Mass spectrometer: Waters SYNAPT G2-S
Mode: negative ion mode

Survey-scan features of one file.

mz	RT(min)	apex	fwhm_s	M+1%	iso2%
447.225	6.07	3.7e2	9	-	-
507.152	6.09	2.5e3	5	22	-
317.198	6.09	1.2e3	5	-	-
402.171	6.11	4.0e3	4	-	-
241.145	6.11	2.2e3	4	-	-
417.188	6.11	5.9e2	4	-	-
660.332	6.11	4.9e2	6	-	-
423.273	6.11	4.1e2	7	-	-
417.213	6.12	1.6e3	6	-	-
421.211	6.14	7.3e2	9	-	-
420.209	6.14	6.1e2	5	-	-
895.747	6.14	5.6e2	4	-	-
895.209	6.14	4.9e2	5	-	-
660.349	6.16	1.1e3	5	-	-
421.196	6.16	9.5e2	5	-	-
895.007	6.16	6.7e2	4	-	-
665.486	6.16	6.2e2	4	-	-
421.267	6.16	5.9e2	5	-	-
421.360	6.16	5.9e2	4	-	-
895.872	6.16	4.9e2	7	-	-
421.432	6.18	7.7e2	5	-	-
420.355	6.18	6.8e2	6	-	-
666.125	6.18	6.6e2	4	-	-
420.147	6.18	6.3e2	5	-	-
420.163	6.18	5.8e2	6	-	-
664.325	6.18	3.8e2	5	-	-
420.334	6.19	5.4e2	7	-	-
431.230	6.21	5.5e3	5	19	-
201.113	6.21	2.2e3	5	-	-
381.160	6.21	1.7e3	9	-	-
254.140	6.21	1.3e3	5	-	-
242.140	6.23	5.3e3	5	-	-
169.123	6.23	3.7e3	5	-	-
213.113	6.23	3.2e3	5	-	-
257.082	6.23	1.3e3	8	-	-
193.036	6.26	1.5e3	4	-	-
367.050	6.26	5.6e2	5	-	-
285.170	6.26	5.6e2	8	-	-
204.030	6.26	5.2e2	15	-	-
313.035	6.26	3.7e2	5	-	-
401.182	6.27	4.3e3	7	-	-
489.068	6.27	1.5e3	5	-	-
392.135	6.27	1.5e3	4	-	-
239.166	6.27	1.2e3	3	-	-
347.172	6.27	7.5e2	6	-	-
283.987	6.27	5.2e2	16	-	-
268.155	6.27	3.6e2	10	-	-
255.160	6.29	4.8e3	6	-	-
577.252	6.29	4.7e3	4	23	-
429.214	6.29	2.9e3	4	30	-
333.149	6.29	1.3e3	5	-	-
257.176	6.29	1.1e3	3	-	-
284.151	6.29	1.0e3	4	-	-
445.248	6.29	9.8e2	5	-	-
264.125	6.29	8.8e2	5	-	-
201.022	6.29	4.2e2	6	-	-
426.186	6.29	3.9e2	4	-	-
1103.496	6.29	3.7e2	9	-	-
330.057	6.31	1.4e3	4	-	-
346.169	6.31	1.4e3	4	-	-
663.341	6.31	1.1e3	3	-	-
399.166	6.31	8.8e2	5	-	-
121.029	6.31	7.8e2	11	-	-
423.129	6.31	6.9e2	5	-	-
407.135	6.31	5.4e2	6	-	-
365.124	6.31	4.5e2	4	-	-
119.050	6.31	4.5e2	12	-	-
275.005	6.31	3.5e2	9	-	-
241.087	6.32	4.3e3	9	19	-
271.155	6.32	4.3e3	4	-	-
385.187	6.32	4.0e3	6	-	-
371.208	6.32	3.8e3	4	-	-
337.132	6.32	2.8e3	4	-	-
440.994	6.32	1.9e3	11	-	-
393.066	6.32	1.8e3	10	26	-
411.168	6.32	1.3e3	7	-	-
135.045	6.32	8.3e2	11	-	-
643.096	6.32	6.5e2	7	-	-
349.133	6.32	6.3e2	11	-	-
660.124	6.32	5.9e2	8	50	-
361.187	6.32	5.1e2	7	-	-
321.612	6.32	4.9e2	8	-	-
321.671	6.32	3.9e2	10	-	-
473.074	6.34	5.1e3	3	-	-
200.129	6.34	4.3e3	3	-	-
263.005	6.34	4.1e3	8	-	-
461.109	6.34	3.8e3	11	31	-
525.234	6.34	3.5e3	4	-	-
329.161	6.34	2.6e3	6	-	-
563.272	6.34	2.6e3	5	-	-
292.122	6.34	1.7e3	5	-	-
343.026	6.34	1.5e3	11	19	-
357.157	6.34	1.4e3	5	-	-
375.203	6.34	1.3e3	9	-	-
403.197	6.34	1.3e3	4	-	-
425.182	6.34	1.1e3	9	-	-
497.203	6.34	8.0e2	6	-	-
239.093	6.34	5.6e2	11	-	-
258.992	6.34	3.8e2	21	-	-
334.167	6.36	3.0e3	4	-	-
296.186	6.36	2.4e3	4	-	-
245.049	6.36	1.6e3	10	-	-
665.078	6.36	1.3e3	10	52	-
297.170	6.36	1.1e3	4	-	-
240.124	6.36	9.2e2	6	-	-
489.106	6.36	8.9e2	5	-	-
407.173	6.36	7.4e2	14	-	-
233.095	6.36	5.1e2	17	-	-
265.002	6.36	4.6e2	7	-	-
175.025	6.38	6.0e3	5	-	-
113.024	6.38	4.9e3	4	-	-
413.219	6.38	4.0e3	6	23	-
304.122	6.38	2.5e3	9	-	-
348.149	6.38	1.3e3	6	-	-
399.203	6.38	1.1e3	10	-	-
162.023	6.38	1.0e3	7	-	-
433.208	6.38	7.7e2	7	-	-
321.656	6.38	4.6e2	5	-	-
359.000	6.38	4.2e2	8	-	-
351.182	6.38	3.6e2	14	-	-
495.225	6.39	1.6e3	7	-	-
457.208	6.39	1.6e3	6	-	-
267.124	6.39	1.2e3	5	-	-
389.182	6.39	7.9e2	16	-	-
387.166	6.41	5.4e3	4	-	-
149.061	6.41	2.2e3	12	-	-
319.050	6.41	2.1e3	11	17	-
249.116	6.41	1.5e3	6	-	-
569.332	6.41	1.3e3	4	-	-
270.172	6.41	1.1e3	7	-	-
362.163	6.41	9.4e2	9	-	-
367.177	6.41	8.1e2	11	-	-
263.129	6.41	6.5e2	5	-	-
235.135	6.41	6.5e2	11	-	-
418.221	6.41	5.9e2	11	-	-
163.040	6.41	5.5e2	6	-	-
217.017	6.41	5.2e2	19	-	-
317.143	6.41	4.5e2	9	-	-
431.228	6.44	3.2e3	5	-	-
470.186	6.44	3.1e3	5	-	-
161.100	6.44	2.9e3	5	-	-
364.180	6.44	2.3e3	5	-	-
378.159	6.44	1.1e3	9	-	-
245.013	6.44	6.9e2	12	-	-
276.127	6.44	6.0e2	7	-	-
128.035	6.44	4.9e2	6	-	-
385.187	6.46	5.8e3	5	20	-
358.133	6.46	5.1e3	5	22	-
513.281	6.46	5.0e3	5	25	9
329.161	6.46	4.0e3	5	-	-
283.061	6.46	3.5e3	3	-	-
512.270	6.46	1.8e3	4	-	-
429.177	6.46	1.1e3	9	-	-
731.387	6.46	9.6e2	4	-	-
181.123	6.46	9.3e2	5	-	-
239.129	6.46	6.9e2	6	-	-
258.171	6.46	6.4e2	4	-	-
310.167	6.46	5.1e2	6	-	-
274.111	6.46	4.7e2	11	-	-
426.162	6.46	4.5e2	7	-	-
421.153	6.46	4.4e2	7	-	-
212.129	6.47	3.6e3	4	-	-
985.954	6.47	2.3e3	3	40	-
691.188	6.47	9.3e2	4	-	-
299.186	6.47	7.6e2	11	-	-
244.099	6.47	6.9e2	6	-	-
473.280	6.47	3.7e2	8	-	-
323.150	6.47	3.5e2	7	-	-
413.218	6.49	5.0e3	4	21	-
583.313	6.49	4.2e3	6	-	-
427.197	6.49	3.7e3	6	21	-
886.414	6.49	2.2e3	3	-	-
389.219	6.49	1.9e3	7	-	-
346.169	6.49	1.6e3	9	29	-
411.203	6.49	1.4e3	23	-	-
388.181	6.49	8.8e2	10	-	-
313.166	6.49	6.3e2	16	-	-
352.011	6.49	4.0e2	6	-	-
391.198	6.49	3.8e2	24	-	-
222.114	6.51	2.0e3	4	-	-
307.032	6.51	1.7e3	6	-	-
487.309	6.51	1.2e3	6	-	-
237.112	6.51	5.2e2	7	-	-
297.114	6.51	4.1e2	11	-	-
491.288	6.51	3.6e2	10	-	-
850.393	6.52	6.0e3	3	124	-
1004.534	6.52	3.2e3	3	58	-
472.256	6.52	2.7e3	4	-	-
285.041	6.52	2.2e3	12	20	-
475.089	6.52	1.5e3	5	-	-
295.155	6.52	1.1e3	5	-	-
268.156	6.52	9.5e2	4	-	-
282.172	6.52	8.3e2	6	-	-
265.110	6.52	7.1e2	14	-	-
379.144	6.52	6.4e2	4	-	-
307.166	6.52	6.2e2	7	-	-
375.164	6.52	5.4e2	8	-	-
237.150	6.52	3.7e2	18	-	-
397.185	6.52	3.7e2	15	-	-
467.194	6.54	5.4e3	4	26	-
